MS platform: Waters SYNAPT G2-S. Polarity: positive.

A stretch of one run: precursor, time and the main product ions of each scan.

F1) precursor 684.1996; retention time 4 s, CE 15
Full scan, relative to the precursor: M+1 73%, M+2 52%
m/z 147.0664 I 24, m/z 207.0335 I 20, m/z 221.0847 I 37, m/z 266.9979 I 17, m/z 281.0511 I 24, m/z 341.0172 I 100, m/z 342.0155 I 27, m/z 355.0682 I 32, m/z 429.0858 I 37, m/z 684.2001 I 13

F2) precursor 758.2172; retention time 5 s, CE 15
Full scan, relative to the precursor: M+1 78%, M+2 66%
m/z 147.0656 I 32, m/z 207.0326 I 18, m/z 221.0830 I 31, m/z 281.0508 I 100, m/z 282.0519 I 33, m/z 326.9631 I 15, m/z 341.0166 I 30, m/z 342.0173 I 16, m/z 429.0864 I 17, m/z 503.1050 I 16

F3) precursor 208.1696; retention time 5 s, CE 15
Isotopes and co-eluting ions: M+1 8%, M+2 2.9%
m/z 136.0759 I 8, m/z 162.0926 I 25, m/z 163.0981 I 9, m/z 176.1056 I 19, m/z 177.1150 I 14, m/z 178.1222 I 58, m/z 192.1375 I 100, m/z 193.1446 I 51, m/z 194.1477 I 8, m/z 208.1687 I 55

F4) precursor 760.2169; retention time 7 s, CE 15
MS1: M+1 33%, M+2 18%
m/z 147.0643 I 15, m/z 207.0324 I 25, m/z 221.0857 I 22, m/z 281.0510 I 100, m/z 282.0488 I 49, m/z 283.0486 I 43, m/z 341.0189 I 25, m/z 342.0182 I 45, m/z 343.0117 I 14, m/z 504.1082 I 15

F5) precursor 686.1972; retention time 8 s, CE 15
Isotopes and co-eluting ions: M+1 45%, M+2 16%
m/z 207.0318 I 67, m/z 221.0843 I 43, m/z 341.0175 I 96, m/z 342.0186 I 100, m/z 343.0149 I 100, m/z 344.0146 I 43, m/z 429.0893 I 44, m/z 430.0879 I 46, m/z 431.0881 I 35, m/z 686.1946 I 36

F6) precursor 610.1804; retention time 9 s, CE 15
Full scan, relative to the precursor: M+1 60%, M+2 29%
m/z 147.0654 I 24, m/z 221.0843 I 46, m/z 222.0826 I 12, m/z 266.9987 I 48, m/z 281.0512 I 27, m/z 355.0699 I 100, m/z 356.0674 I 16, m/z 356.0753 I 14, m/z 357.0679 I 13, m/z 400.9851 I 29

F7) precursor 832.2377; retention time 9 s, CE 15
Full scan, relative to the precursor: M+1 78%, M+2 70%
m/z 221.0842 I 63, m/z 266.9980 I 42, m/z 281.0495 I 95, m/z 282.0516 I 19, m/z 283.0485 I 17, m/z 341.0203 I 18, m/z 355.0692 I 100, m/z 356.0687 I 27, m/z 357.0661 I 22, m/z 832.2385 I 17

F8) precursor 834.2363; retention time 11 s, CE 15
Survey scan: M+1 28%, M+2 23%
m/z 147.0665 I 45, m/z 221.0845 I 67, m/z 266.9996 I 51, m/z 281.0507 I 61, m/z 283.0472 I 50, m/z 341.0184 I 39, m/z 355.0694 I 71, m/z 356.0699 I 100, m/z 357.0663 I 100, m/z 834.2308 I 39

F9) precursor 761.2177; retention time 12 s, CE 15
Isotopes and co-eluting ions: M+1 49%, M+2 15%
m/z 147.0651 I 45, m/z 221.0849 I 47, m/z 281.0491 I 100, m/z 281.0568 I 40, m/z 282.0485 I 50, m/z 282.0552 I 67, m/z 283.0471 I 80, m/z 342.0151 I 32, m/z 431.0866 I 38, m/z 505.1007 I 31

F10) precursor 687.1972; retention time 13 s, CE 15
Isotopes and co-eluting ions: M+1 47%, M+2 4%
m/z 147.0687 I 54, m/z 209.0289 I 75, m/z 221.0835 I 70, m/z 266.9975 I 80, m/z 342.0184 I 100, m/z 343.0100 I 74, m/z 343.0217 I 45, m/z 344.0132 I 61, m/z 355.0726 I 52, m/z 431.0888 I 68

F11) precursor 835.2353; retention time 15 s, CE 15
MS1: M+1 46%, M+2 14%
m/z 221.0844 I 47, m/z 222.0879 I 36, m/z 223.0813 I 45, m/z 281.0523 I 69, m/z 282.0505 I 58, m/z 343.0131 I 47, m/z 355.0691 I 61, m/z 356.0711 I 43, m/z 357.0659 I 100, m/z 835.2387 I 32

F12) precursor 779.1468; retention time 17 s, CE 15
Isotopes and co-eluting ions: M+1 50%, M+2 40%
m/z 112.8961 I 18, m/z 114.8930 I 15, m/z 426.6513 I 17, m/z 450.7701 I 16, m/z 509.4088 I 15, m/z 509.4558 I 12, m/z 564.5088 I 11, m/z 575.4946 I 11, m/z 616.6781 I 11, m/z 779.1544 I 100

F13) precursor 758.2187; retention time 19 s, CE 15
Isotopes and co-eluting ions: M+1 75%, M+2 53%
m/z 147.0661 I 26, m/z 207.0339 I 18, m/z 221.0830 I 25, m/z 281.0495 I 100, m/z 282.0506 I 33, m/z 341.0164 I 47, m/z 355.0677 I 22, m/z 429.0868 I 16, m/z 503.1078 I 12, m/z 758.2134 I 14

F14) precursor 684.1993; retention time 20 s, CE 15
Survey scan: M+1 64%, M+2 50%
m/z 147.0661 I 22, m/z 207.0316 I 34, m/z 221.0844 I 28, m/z 266.9969 I 17, m/z 281.0493 I 26, m/z 324.9839 I 17, m/z 341.0164 I 100, m/z 342.0140 I 18, m/z 355.0674 I 21, m/z 429.0860 I 37

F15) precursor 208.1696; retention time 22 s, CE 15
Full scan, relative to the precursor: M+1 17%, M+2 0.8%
m/z 162.0920 I 14, m/z 163.1011 I 6, m/z 165.1138 I 5, m/z 176.1063 I 25, m/z 177.1173 I 10, m/z 178.1223 I 31, m/z 192.1386 I 100, m/z 193.1435 I 44, m/z 193.1494 I 16, m/z 208.1699 I 86

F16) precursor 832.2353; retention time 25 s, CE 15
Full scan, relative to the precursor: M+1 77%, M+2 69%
m/z 147.0656 I 21, m/z 207.0331 I 21, m/z 221.0853 I 35, m/z 266.9985 I 35, m/z 281.0508 I 74, m/z 282.0518 I 21, m/z 341.0183 I 27, m/z 355.0694 I 100, m/z 356.0704 I 24, m/z 429.0887 I 12

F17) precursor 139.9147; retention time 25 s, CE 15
m/z 126.5019 I 100

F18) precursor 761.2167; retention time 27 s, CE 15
m/z 147.0673 I 35, m/z 207.0365 I 27, m/z 209.0274 I 27, m/z 281.0515 I 94, m/z 282.0511 I 74, m/z 283.0438 I 100, m/z 341.0130 I 37, m/z 343.0151 I 51, m/z 417.0361 I 41, m/z 505.0988 I 36

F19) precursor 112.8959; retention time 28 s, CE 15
m/z 103.8437 I 100

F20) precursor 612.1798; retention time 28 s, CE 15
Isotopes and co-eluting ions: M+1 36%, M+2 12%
m/z 103.0507 I 51, m/z 147.0672 I 49, m/z 223.0826 I 42, m/z 267.0001 I 74, m/z 268.0004 I 69, m/z 268.9960 I 84, m/z 281.0515 I 59, m/z 355.0695 I 100, m/z 356.0704 I 76, m/z 357.0703 I 98

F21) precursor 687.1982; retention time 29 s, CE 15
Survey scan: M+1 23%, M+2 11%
m/z 223.0819 I 45, m/z 266.9973 I 59, m/z 281.0493 I 38, m/z 341.0175 I 100, m/z 342.0183 I 41, m/z 343.0132 I 90, m/z 343.0225 I 75, m/z 344.0169 I 80, m/z 430.0904 I 44, m/z 532.0877 I 48

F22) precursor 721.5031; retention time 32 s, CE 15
m/z 112.8955 I 69, m/z 139.9164 I 46, m/z 355.0208 I 40, m/z 438.1975 I 39, m/z 578.0412 I 34, m/z 622.1190 I 42, m/z 647.3193 I 34, m/z 697.4685 I 34, m/z 706.2658 I 38, m/z 721.5048 I 100

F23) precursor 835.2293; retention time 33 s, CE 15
m/z 221.0828 I 35, m/z 221.0881 I 25, m/z 266.9963 I 32, m/z 281.0511 I 69, m/z 282.0527 I 40, m/z 283.0492 I 20, m/z 355.0671 I 63, m/z 356.0688 I 85, m/z 357.0664 I 100, m/z 358.0663 I 33

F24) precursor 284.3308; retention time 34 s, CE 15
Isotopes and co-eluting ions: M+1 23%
m/z 147.1660 I 28, m/z 149.0316 I 5, m/z 163.0839 I 5, m/z 179.9683 I 8, m/z 191.9734 I 5, m/z 221.0651 I 5, m/z 236.1924 I 6, m/z 266.0186 I 5, m/z 266.9960 I 5, m/z 284.3316 I 100

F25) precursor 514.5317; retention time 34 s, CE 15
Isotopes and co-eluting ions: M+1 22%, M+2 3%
m/z 129.0216 I 12, m/z 226.2538 I 11, m/z 240.2647 I 32, m/z 240.2707 I 27, m/z 241.2732 I 18, m/z 343.1357 I 12, m/z 422.4746 I 100, m/z 423.4643 I 12, m/z 423.4747 I 24, m/z 514.5349 I 62

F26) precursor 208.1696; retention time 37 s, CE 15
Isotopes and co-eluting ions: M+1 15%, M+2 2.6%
m/z 162.0903 I 29, m/z 165.1135 I 5, m/z 176.1070 I 13, m/z 177.1103 I 5, m/z 177.1163 I 7, m/z 178.1227 I 39, m/z 179.1214 I 5, m/z 192.1377 I 77, m/z 193.1442 I 48, m/z 208.1691 I 100

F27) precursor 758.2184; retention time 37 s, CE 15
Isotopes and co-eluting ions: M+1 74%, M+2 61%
m/z 147.0654 I 27, m/z 207.0327 I 15, m/z 221.0836 I 33, m/z 281.0506 I 100, m/z 282.0511 I 28, m/z 283.0491 I 14, m/z 326.9639 I 13, m/z 341.0178 I 36, m/z 355.0710 I 10, m/z 429.0858 I 14

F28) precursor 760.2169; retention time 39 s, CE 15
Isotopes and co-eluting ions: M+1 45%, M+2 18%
m/z 147.0662 I 25, m/z 221.0787 I 15, m/z 221.0857 I 15, m/z 281.0503 I 100, m/z 282.0499 I 47, m/z 283.0463 I 38, m/z 341.0139 I 28, m/z 342.0159 I 25, m/z 504.1051 I 16, m/z 760.2155 I 18

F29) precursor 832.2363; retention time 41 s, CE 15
m/z 147.0647 I 18, m/z 207.0327 I 18, m/z 221.0837 I 38, m/z 266.9997 I 24, m/z 281.0518 I 62, m/z 282.0500 I 23, m/z 341.0170 I 14, m/z 355.0694 I 100, m/z 356.0721 I 28, m/z 415.0355 I 16

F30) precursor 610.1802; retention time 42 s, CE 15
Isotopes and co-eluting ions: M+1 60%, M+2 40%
m/z 147.0649 I 29, m/z 221.0845 I 59, m/z 266.9989 I 84, m/z 267.9997 I 15, m/z 281.0499 I 77, m/z 282.0545 I 13, m/z 355.0696 I 100, m/z 356.0685 I 41, m/z 357.0676 I 26, m/z 400.9775 I 14

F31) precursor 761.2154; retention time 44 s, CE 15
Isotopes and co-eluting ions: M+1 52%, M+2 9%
m/z 147.0662 I 32, m/z 207.0322 I 27, m/z 268.0004 I 32, m/z 281.0494 I 100, m/z 282.0522 I 72, m/z 283.0497 I 96, m/z 341.0164 I 29, m/z 342.0171 I 29, m/z 343.0129 I 34, m/z 431.0902 I 26

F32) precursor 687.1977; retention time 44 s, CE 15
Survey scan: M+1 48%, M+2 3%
m/z 147.0654 I 30, m/z 266.9991 I 50, m/z 281.0458 I 49, m/z 341.0132 I 59, m/z 341.0222 I 47, m/z 343.0175 I 87, m/z 344.0188 I 47, m/z 357.0586 I 32, m/z 357.0650 I 40, m/z 431.0853 I 100

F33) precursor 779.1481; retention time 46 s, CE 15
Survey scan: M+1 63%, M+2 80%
m/z 112.8952 I 58, m/z 114.8932 I 100, m/z 123.0305 I 69, m/z 488.2138 I 53, m/z 509.4415 I 61, m/z 509.4679 I 49, m/z 547.4641 I 56, m/z 659.8209 I 53, m/z 707.5422 I 51, m/z 709.6168 I 49

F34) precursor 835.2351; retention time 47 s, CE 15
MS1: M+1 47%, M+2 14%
m/z 221.0817 I 79, m/z 222.0882 I 61, m/z 267.0023 I 55, m/z 281.0500 I 100, m/z 282.0486 I 52, m/z 355.0661 I 97, m/z 355.0732 I 64, m/z 356.0662 I 62, m/z 356.0756 I 56, m/z 357.0661 I 95

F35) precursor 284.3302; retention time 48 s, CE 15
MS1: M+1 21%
m/z 145.0653 I 5, m/z 154.9385 I 4, m/z 165.0550 I 4, m/z 190.0756 I 4, m/z 227.1187 I 6, m/z 251.0988 I 4, m/z 252.9484 I 5, m/z 252.9641 I 4, m/z 267.0083 I 5, m/z 284.3308 I 100

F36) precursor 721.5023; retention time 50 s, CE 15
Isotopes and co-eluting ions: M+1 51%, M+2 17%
m/z 112.8964 I 81, m/z 114.8935 I 82, m/z 228.2133 I 83, m/z 236.1454 I 58, m/z 306.0430 I 65, m/z 371.1094 I 57, m/z 385.3563 I 66, m/z 388.0264 I 92, m/z 546.3018 I 100, m/z 721.5027 I 73

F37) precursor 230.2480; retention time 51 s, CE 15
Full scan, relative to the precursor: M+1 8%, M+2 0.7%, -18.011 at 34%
m/z 131.8741 I 67, m/z 161.0825 I 72, m/z 162.1324 I 100, m/z 171.0571 I 64, m/z 179.0859 I 83, m/z 184.0755 I 86, m/z 187.1017 I 92, m/z 199.1490 I 69, m/z 204.1378 I 69, m/z 230.2499 I 78

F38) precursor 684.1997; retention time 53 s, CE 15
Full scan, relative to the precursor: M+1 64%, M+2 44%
m/z 147.0656 I 19, m/z 207.0333 I 25, m/z 221.0845 I 31, m/z 266.9991 I 24, m/z 281.0500 I 22, m/z 341.0165 I 100, m/z 342.0167 I 26, m/z 343.0160 I 17, m/z 355.0692 I 23, m/z 429.0853 I 41

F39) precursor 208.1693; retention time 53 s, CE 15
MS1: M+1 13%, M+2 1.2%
m/z 148.0758 I 13, m/z 162.0915 I 15, m/z 165.1156 I 10, m/z 176.1075 I 21, m/z 177.1142 I 10, m/z 178.1205 I 38, m/z 178.1261 I 12, m/z 192.1385 I 100, m/z 193.1449 I 43, m/z 208.1694 I 86

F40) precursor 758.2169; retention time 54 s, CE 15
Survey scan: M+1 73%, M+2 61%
m/z 147.0652 I 28, m/z 207.0332 I 15, m/z 221.0833 I 27, m/z 281.0508 I 100, m/z 282.0509 I 16, m/z 341.0175 I 49, m/z 355.0710 I 18, m/z 415.0349 I 14, m/z 429.0866 I 17, m/z 503.1053 I 14

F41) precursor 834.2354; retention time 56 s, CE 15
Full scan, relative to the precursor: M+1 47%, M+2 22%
m/z 221.0839 I 70, m/z 237.0598 I 70, m/z 267.0001 I 42, m/z 281.0498 I 100, m/z 282.0475 I 52, m/z 341.0158 I 34, m/z 355.0698 I 92, m/z 356.0675 I 51, m/z 357.0660 I 37, m/z 533.2073 I 41

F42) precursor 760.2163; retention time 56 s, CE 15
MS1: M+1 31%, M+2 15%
m/z 147.0657 I 38, m/z 221.0836 I 33, m/z 281.0503 I 100, m/z 282.0497 I 28, m/z 283.0500 I 36, m/z 341.0144 I 23, m/z 342.0172 I 24, m/z 343.0208 I 11, m/z 355.0726 I 16, m/z 430.0855 I 11

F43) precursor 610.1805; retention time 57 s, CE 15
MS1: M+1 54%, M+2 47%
m/z 147.0655 I 41, m/z 221.0844 I 64, m/z 266.9989 I 88, m/z 267.9986 I 24, m/z 281.0516 I 68, m/z 282.0479 I 21, m/z 355.0695 I 100, m/z 356.0701 I 47, m/z 357.0674 I 36, m/z 400.9841 I 28

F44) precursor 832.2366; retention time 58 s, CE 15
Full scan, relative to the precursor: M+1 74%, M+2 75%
m/z 147.0661 I 20, m/z 207.0330 I 25, m/z 221.0839 I 44, m/z 266.9973 I 28, m/z 267.0025 I 19, m/z 281.0506 I 73, m/z 282.0500 I 21, m/z 341.0202 I 28, m/z 355.0683 I 100, m/z 356.0699 I 37

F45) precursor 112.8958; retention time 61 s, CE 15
m/z 111.9056 I 100, m/z 112.0964 I 23, m/z 112.1143 I 28, m/z 113.1387 I 21

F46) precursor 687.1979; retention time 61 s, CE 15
m/z 147.0645 I 37, m/z 207.0318 I 44, m/z 221.0810 I 38, m/z 266.9982 I 28, m/z 268.9959 I 31, m/z 281.0500 I 26, m/z 341.0164 I 27, m/z 343.0129 I 100, m/z 431.0854 I 22, m/z 431.0942 I 27

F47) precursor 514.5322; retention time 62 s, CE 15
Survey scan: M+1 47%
m/z 132.1030 I 7, m/z 226.2530 I 10, m/z 240.2634 I 9, m/z 240.2724 I 11, m/z 351.0480 I 6, m/z 422.4680 I 93, m/z 423.4755 I 15, m/z 423.4872 I 6, m/z 500.2089 I 5, m/z 514.5312 I 100

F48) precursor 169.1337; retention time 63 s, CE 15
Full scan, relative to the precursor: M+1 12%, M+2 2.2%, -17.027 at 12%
m/z 109.0223 I 50, m/z 123.0924 I 100, m/z 141.0685 I 30, m/z 156.0766 I 76, m/z 160.1908 I 32

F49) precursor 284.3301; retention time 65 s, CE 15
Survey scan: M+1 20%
m/z 137.1034 I 5, m/z 143.0826 I 6, m/z 145.0615 I 6, m/z 156.0926 I 4, m/z 162.0966 I 4, m/z 192.9778 I 5, m/z 205.0696 I 6, m/z 252.9652 I 4, m/z 259.1158 I 6, m/z 284.3313 I 100

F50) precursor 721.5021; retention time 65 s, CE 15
m/z 120.0308 I 18, m/z 143.0940 I 100, m/z 176.8749 I 14, m/z 227.1980 I 21, m/z 243.1056 I 19, m/z 509.4066 I 19, m/z 660.3541 I 30, m/z 665.3590 I 14, m/z 685.4620 I 16, m/z 721.4939 I 35

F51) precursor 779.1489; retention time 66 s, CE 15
m/z 112.8978 I 20, m/z 114.8912 I 17, m/z 176.8756 I 18, m/z 236.8883 I 21, m/z 270.0151 I 22, m/z 389.1956 I 25, m/z 399.6802 I 17, m/z 622.8878 I 17, m/z 709.9365 I 21, m/z 779.1555 I 100

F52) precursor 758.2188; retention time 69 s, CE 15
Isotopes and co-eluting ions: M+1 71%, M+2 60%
m/z 147.0643 I 26, m/z 207.0326 I 18, m/z 221.0851 I 19, m/z 266.9989 I 17, m/z 281.0509 I 100, m/z 282.0495 I 24, m/z 326.9669 I 19, m/z 341.0172 I 40, m/z 355.0700 I 15, m/z 429.0874 I 12

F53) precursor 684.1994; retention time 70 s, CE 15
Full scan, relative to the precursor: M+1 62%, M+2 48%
m/z 147.0657 I 27, m/z 207.0315 I 37, m/z 221.0856 I 42, m/z 266.9990 I 31, m/z 341.0180 I 100, m/z 342.0188 I 34, m/z 343.0128 I 24, m/z 355.0710 I 24, m/z 429.0864 I 45, m/z 430.0865 I 25

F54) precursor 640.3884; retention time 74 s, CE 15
m/z 216.1230 I 27, m/z 337.0214 I 20, m/z 338.0268 I 35, m/z 339.0287 I 30, m/z 526.1809 I 17, m/z 527.1832 I 49, m/z 582.2432 I 24, m/z 583.2473 I 100, m/z 584.2491 I 35, m/z 640.3879 I 40

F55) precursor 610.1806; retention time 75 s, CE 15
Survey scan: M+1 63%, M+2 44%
m/z 221.0835 I 55, m/z 266.9970 I 85, m/z 281.0510 I 67, m/z 328.0836 I 34, m/z 355.0684 I 100, m/z 356.0698 I 42, m/z 440.2045 I 33, m/z 441.2108 I 35, m/z 496.2676 I 51, m/z 497.2656 I 30

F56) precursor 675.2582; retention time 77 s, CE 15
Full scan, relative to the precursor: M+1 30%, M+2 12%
m/z 165.0500 I 1, m/z 210.0870 I 4, m/z 371.1066 I 1, m/z 409.1731 I 1, m/z 525.1729 I 1, m/z 581.2386 I 3, m/z 621.2268 I 1, m/z 637.2911 I 1, m/z 637.3104 I 1, m/z 675.2592 I 100

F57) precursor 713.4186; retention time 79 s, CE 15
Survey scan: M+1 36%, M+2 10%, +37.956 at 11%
m/z 159.0648 I 29, m/z 159.0687 I 10, m/z 166.1575 I 10, m/z 216.1228 I 100, m/z 217.1269 I 14, m/z 281.0504 I 9, m/z 298.2025 I 16, m/z 499.3025 I 18, m/z 500.3069 I 10, m/z 713.4227 I 93

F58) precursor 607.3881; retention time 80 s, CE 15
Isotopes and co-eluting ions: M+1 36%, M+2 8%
m/z 221.0845 I 54, m/z 266.9965 I 44, m/z 267.0027 I 27, m/z 281.0508 I 58, m/z 311.2949 I 29, m/z 355.0684 I 100, m/z 356.0686 I 21, m/z 383.1392 I 20, m/z 439.2038 I 22, m/z 495.2646 I 36

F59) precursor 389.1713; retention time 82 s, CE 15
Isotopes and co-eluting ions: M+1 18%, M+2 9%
m/z 105.0696 I 48, m/z 106.0740 I 31, m/z 117.0676 I 7, m/z 144.0792 I 14, m/z 144.0832 I 18, m/z 149.0249 I 13, m/z 175.0162 I 10, m/z 176.0173 I 7, m/z 292.1992 I 9, m/z 376.2587 I 100

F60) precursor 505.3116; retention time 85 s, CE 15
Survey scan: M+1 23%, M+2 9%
m/z 505.3113 I 100

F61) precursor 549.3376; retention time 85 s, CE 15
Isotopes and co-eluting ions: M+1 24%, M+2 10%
m/z 549.3379 I 100

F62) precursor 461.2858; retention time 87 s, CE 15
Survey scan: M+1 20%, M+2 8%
m/z 119.0846 I 4, m/z 147.1169 I 2, m/z 158.0959 I 2, m/z 185.1334 I 2, m/z 344.0336 I 2, m/z 376.2606 I 2, m/z 444.3781 I 3, m/z 445.2967 I 2, m/z 451.4460 I 3, m/z 461.2845 I 100

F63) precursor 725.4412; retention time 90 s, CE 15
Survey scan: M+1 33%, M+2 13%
m/z 725.4409 I 100

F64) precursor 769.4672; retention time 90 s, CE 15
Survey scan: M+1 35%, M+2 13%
m/z 769.4670 I 100

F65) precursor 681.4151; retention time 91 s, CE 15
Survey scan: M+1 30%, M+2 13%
m/z 221.0856 I 6, m/z 266.9979 I 5, m/z 281.0493 I 3, m/z 341.0162 I 16, m/z 342.0199 I 3, m/z 355.0689 I 8, m/z 429.0819 I 4, m/z 429.0921 I 4, m/z 495.2674 I 3, m/z 681.4151 I 100

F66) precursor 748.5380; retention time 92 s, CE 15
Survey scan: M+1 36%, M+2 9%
m/z 133.0853 I 14, m/z 446.9759 I 6, m/z 464.1593 I 7, m/z 486.1410 I 6, m/z 561.3696 I 8, m/z 591.3635 I 6, m/z 731.5032 I 6, m/z 731.5181 I 29, m/z 732.5072 I 8, m/z 748.5352 I 100

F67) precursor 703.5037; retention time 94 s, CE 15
m/z 117.0895 I 28, m/z 133.0852 I 100, m/z 177.1131 I 31, m/z 265.1629 I 28, m/z 268.3172 I 30, m/z 273.9576 I 32, m/z 569.3595 I 36, m/z 694.9916 I 94, m/z 695.4879 I 40, m/z 703.4985 I 38

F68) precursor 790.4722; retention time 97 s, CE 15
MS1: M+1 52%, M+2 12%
m/z 133.0858 I 1, m/z 195.0009 I 3, m/z 621.4841 I 2, m/z 623.5060 I 1, m/z 754.4437 I 4, m/z 754.9428 I 3, m/z 754.9647 I 1, m/z 755.4440 I 3, m/z 755.9441 I 2, m/z 790.4720 I 100

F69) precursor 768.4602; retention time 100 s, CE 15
m/z 184.0704 I 19, m/z 184.0763 I 30, m/z 195.0032 I 100, m/z 575.5025 I 13, m/z 577.5192 I 12, m/z 597.4764 I 9, m/z 598.4813 I 10, m/z 599.4979 I 16, m/z 727.4775 I 11, m/z 768.4706 I 66

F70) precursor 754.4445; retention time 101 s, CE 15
m/z 147.0662 I 32, m/z 207.0290 I 19, m/z 281.0513 I 100, m/z 284.1895 I 8, m/z 324.9819 I 8, m/z 341.0185 I 48, m/z 415.0286 I 9, m/z 619.4737 I 8, m/z 621.2282 I 9, m/z 754.4545 I 14

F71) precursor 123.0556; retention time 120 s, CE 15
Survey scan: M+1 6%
m/z 103.0477 I 1, m/z 105.0441 I 2, m/z 106.0198 I 1, m/z 106.0267 I 3, m/z 106.0309 I 1, m/z 106.0469 I 1, m/z 108.0363 I 1, m/z 112.9457 I 1, m/z 123.0555 I 100

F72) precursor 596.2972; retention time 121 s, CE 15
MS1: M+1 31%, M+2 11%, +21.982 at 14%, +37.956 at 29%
m/z 127.0321 I 18, m/z 185.0982 I 95, m/z 198.1054 I 32, m/z 210.1055 I 16, m/z 211.1131 I 23, m/z 212.1206 I 15, m/z 278.1865 I 30, m/z 552.3073 I 100, m/z 553.3101 I 33, m/z 596.2972 I 33

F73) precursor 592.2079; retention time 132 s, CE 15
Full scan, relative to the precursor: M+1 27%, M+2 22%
m/z 185.0980 I 4, m/z 196.1460 I 1, m/z 198.1040 I 2, m/z 201.1008 I 1, m/z 278.1853 I 1, m/z 550.2847 I 2, m/z 552.2966 I 1, m/z 552.3062 I 4, m/z 554.2428 I 1, m/z 592.2072 I 100

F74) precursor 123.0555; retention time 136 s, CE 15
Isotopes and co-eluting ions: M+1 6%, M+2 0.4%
m/z 106.0296 I 9, m/z 109.8837 I 4, m/z 121.0399 I 1, m/z 123.0550 I 100

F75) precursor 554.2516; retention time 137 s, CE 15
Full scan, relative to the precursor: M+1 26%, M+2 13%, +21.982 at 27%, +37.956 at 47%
m/z 411.2276 I 26, m/z 429.2375 I 50, m/z 430.2430 I 13, m/z 500.2184 I 41, m/z 501.2227 I 15, m/z 518.2291 I 63, m/z 519.2347 I 15, m/z 536.2387 I 57, m/z 537.2424 I 18, m/z 554.2481 I 100

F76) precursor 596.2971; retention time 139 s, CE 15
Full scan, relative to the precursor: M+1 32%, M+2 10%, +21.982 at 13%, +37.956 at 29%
m/z 126.0249 I 14, m/z 185.0980 I 100, m/z 198.1062 I 33, m/z 210.1053 I 16, m/z 211.1140 I 29, m/z 278.1851 I 28, m/z 354.1832 I 13, m/z 552.3076 I 86, m/z 553.3126 I 23, m/z 596.2993 I 23

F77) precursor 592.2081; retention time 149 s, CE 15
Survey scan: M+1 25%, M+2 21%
m/z 126.0237 I 1, m/z 185.0979 I 3, m/z 198.1048 I 1, m/z 201.1014 I 1, m/z 210.1041 I 1, m/z 211.1134 I 2, m/z 278.1889 I 1, m/z 552.3065 I 5, m/z 554.2421 I 1, m/z 592.2076 I 100

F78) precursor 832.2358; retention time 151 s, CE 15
m/z 124.9995 I 6, m/z 147.0650 I 4, m/z 184.0731 I 100, m/z 185.0766 I 7, m/z 221.0840 I 6, m/z 266.9994 I 5, m/z 281.0503 I 11, m/z 355.0681 I 16, m/z 356.0708 I 3

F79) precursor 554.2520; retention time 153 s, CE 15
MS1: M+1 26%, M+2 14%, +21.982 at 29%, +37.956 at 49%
m/z 411.2272 I 34, m/z 429.2376 I 49, m/z 430.2423 I 12, m/z 500.2195 I 49, m/z 501.2228 I 16, m/z 518.2295 I 65, m/z 519.2328 I 17, m/z 536.2405 I 52, m/z 537.2490 I 11, m/z 554.2497 I 100

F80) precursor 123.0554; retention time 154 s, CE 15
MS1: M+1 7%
m/z 106.0332 I 3, m/z 106.0469 I 2, m/z 123.0556 I 100

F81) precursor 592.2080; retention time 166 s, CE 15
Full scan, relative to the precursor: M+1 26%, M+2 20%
m/z 185.0987 I 1, m/z 384.1931 I 1, m/z 552.3098 I 1, m/z 554.2428 I 1, m/z 592.2079 I 100

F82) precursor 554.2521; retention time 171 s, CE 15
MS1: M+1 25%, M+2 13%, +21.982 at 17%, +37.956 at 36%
m/z 411.2274 I 30, m/z 429.2385 I 54, m/z 430.2404 I 11, m/z 500.2181 I 59, m/z 501.2183 I 14, m/z 518.2303 I 61, m/z 519.2351 I 16, m/z 536.2405 I 62, m/z 537.2426 I 17, m/z 554.2496 I 100

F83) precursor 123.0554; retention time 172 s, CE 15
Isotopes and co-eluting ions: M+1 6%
m/z 123.0551 I 100, m/z 123.0904 I 13

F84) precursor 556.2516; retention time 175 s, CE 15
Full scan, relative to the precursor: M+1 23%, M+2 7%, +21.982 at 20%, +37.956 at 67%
m/z 430.2397 I 40, m/z 431.2392 I 39, m/z 501.2249 I 55, m/z 502.2218 I 33, m/z 519.2343 I 59, m/z 520.2308 I 50, m/z 537.2432 I 44, m/z 538.2408 I 68, m/z 539.2409 I 22, m/z 556.2479 I 100

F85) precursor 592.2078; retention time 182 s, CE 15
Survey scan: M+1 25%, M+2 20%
m/z 185.0969 I 1, m/z 552.3091 I 1, m/z 554.2443 I 1, m/z 592.2079 I 100

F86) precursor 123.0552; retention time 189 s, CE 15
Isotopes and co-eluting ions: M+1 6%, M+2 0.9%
m/z 109.0795 I 9, m/z 123.0548 I 100

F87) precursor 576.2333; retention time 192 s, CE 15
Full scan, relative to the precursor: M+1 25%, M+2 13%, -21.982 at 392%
m/z 184.0718 I 1, m/z 576.2335 I 100

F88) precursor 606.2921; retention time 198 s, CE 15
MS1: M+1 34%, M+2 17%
m/z 104.1068 I 48, m/z 147.0661 I 5, m/z 266.9992 I 15, m/z 281.0510 I 11, m/z 355.0681 I 22, m/z 547.2195 I 100, m/z 548.2172 I 18, m/z 548.2289 I 6, m/z 549.2228 I 8, m/z 606.2903 I 45

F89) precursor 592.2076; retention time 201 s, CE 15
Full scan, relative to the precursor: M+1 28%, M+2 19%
m/z 104.1066 I 1, m/z 185.0983 I 2, m/z 459.2431 I 1, m/z 518.2242 I 1, m/z 532.2519 I 1, m/z 533.2522 I 1, m/z 552.3094 I 1, m/z 554.2368 I 1, m/z 554.2515 I 1, m/z 592.2080 I 100

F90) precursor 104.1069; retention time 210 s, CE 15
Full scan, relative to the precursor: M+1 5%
m/z 104.1067 I 100

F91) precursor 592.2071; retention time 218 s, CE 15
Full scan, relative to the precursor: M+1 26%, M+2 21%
m/z 104.1075 I 2, m/z 185.0977 I 3, m/z 459.2475 I 1, m/z 536.2377 I 1, m/z 550.2899 I 1, m/z 550.3014 I 1, m/z 551.2977 I 1, m/z 552.3093 I 1, m/z 554.2404 I 1, m/z 592.2067 I 100

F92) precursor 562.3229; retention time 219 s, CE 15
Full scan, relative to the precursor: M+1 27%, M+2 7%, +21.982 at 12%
m/z 104.1072 I 100, m/z 185.0981 I 18, m/z 503.2371 I 19, m/z 503.2501 I 67, m/z 504.2584 I 22, m/z 507.2431 I 22, m/z 520.3204 I 36, m/z 521.3253 I 12, m/z 562.3146 I 26, m/z 562.3264 I 19

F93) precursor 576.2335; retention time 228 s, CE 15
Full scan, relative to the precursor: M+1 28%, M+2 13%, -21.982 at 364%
m/z 459.2465 I 1, m/z 576.2336 I 100

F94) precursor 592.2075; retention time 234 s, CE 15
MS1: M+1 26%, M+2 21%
m/z 104.1067 I 1, m/z 185.0972 I 1, m/z 185.1024 I 1, m/z 532.2515 I 1, m/z 550.2907 I 1, m/z 552.3080 I 1, m/z 592.2082 I 100

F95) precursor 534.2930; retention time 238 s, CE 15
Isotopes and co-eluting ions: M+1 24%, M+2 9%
m/z 104.1070 I 86, m/z 148.0041 I 11, m/z 281.0509 I 9, m/z 413.2642 I 6, m/z 475.2191 I 100, m/z 476.2234 I 20, m/z 477.2194 I 10, m/z 484.2484 I 9, m/z 502.2562 I 6, m/z 534.2920 I 53

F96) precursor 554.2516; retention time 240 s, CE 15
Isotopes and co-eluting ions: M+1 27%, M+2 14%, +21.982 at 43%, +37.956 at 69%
m/z 104.1066 I 35, m/z 411.2278 I 27, m/z 429.2384 I 49, m/z 499.2205 I 42, m/z 500.2206 I 42, m/z 501.2248 I 15, m/z 518.2310 I 77, m/z 536.2411 I 67, m/z 537.2399 I 16, m/z 554.2504 I 100

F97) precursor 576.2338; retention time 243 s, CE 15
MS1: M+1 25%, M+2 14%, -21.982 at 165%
m/z 576.2342 I 100

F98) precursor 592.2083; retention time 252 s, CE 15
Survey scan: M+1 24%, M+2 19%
m/z 185.0981 I 1, m/z 532.2482 I 1, m/z 533.2560 I 1, m/z 592.2083 I 100

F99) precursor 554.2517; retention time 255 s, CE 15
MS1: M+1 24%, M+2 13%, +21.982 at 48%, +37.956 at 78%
m/z 411.2281 I 37, m/z 429.2380 I 61, m/z 430.2415 I 17, m/z 499.2195 I 19, m/z 500.2188 I 61, m/z 501.2225 I 15, m/z 518.2291 I 67, m/z 519.2341 I 21, m/z 536.2401 I 60, m/z 554.2483 I 100

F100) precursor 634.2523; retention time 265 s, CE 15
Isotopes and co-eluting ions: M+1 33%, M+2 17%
m/z 531.1900 I 24, m/z 532.1900 I 5, m/z 533.1912 I 3, m/z 547.1849 I 100, m/z 548.1884 I 31, m/z 549.1808 I 14, m/z 560.2585 I 3, m/z 576.2345 I 5, m/z 634.2529 I 42
